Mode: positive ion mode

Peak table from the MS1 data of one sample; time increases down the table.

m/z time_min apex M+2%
125.966 17.84 4.2e1 -
291.867 17.84 1.8e1 -
126.967 17.85 4.1e1 -
171.992 17.85 3.8e1 -
283.907 17.85 3.6e1 -
446.711 17.85 3.1e1 -
432.805 17.85 2.5e1 -
328.897 17.86 2.3e1 -
283.914 17.87 4.0e1 -
423.772 17.87 2.5e1 -
212.884 17.87 1.8e1 -
244.885 17.87 1.7e1 -
117.934 17.87 1.7e1 -
370.836 17.88 4.1e1 -
413.740 17.88 3.7e1 -
293.860 17.88 2.5e1 -
124.955 17.88 2.1e1 -
249.910 17.89 2.4e1 -
355.833 17.89 2.2e1 -
139.469 17.89 2.0e1 -
131.930 17.89 3.8e1 -
465.776 17.89 1.7e1 -
151.982 17.89 1.6e1 -
406.784 17.89 1.3e1 -
420.782 17.90 4.5e1 -
127.972 17.90 2.3e1 -
490.822 17.90 1.3e1 -
199.985 17.91 4.3e1 -
110.520 17.91 2.9e1 -
163.991 17.91 2.3e1 -
112.957 17.92 4.6e1 -
113.015 17.92 1.9e1 -
299.902 17.93 4.2e1 -
408.783 17.93 3.9e1 -
304.888 17.93 3.0e1 -
187.963 17.93 1.7e1 -
138.962 17.93 8.6e0 -
156.970 17.94 4.1e1 -
140.957 17.94 3.6e1 -
125.970 17.94 2.4e1 -
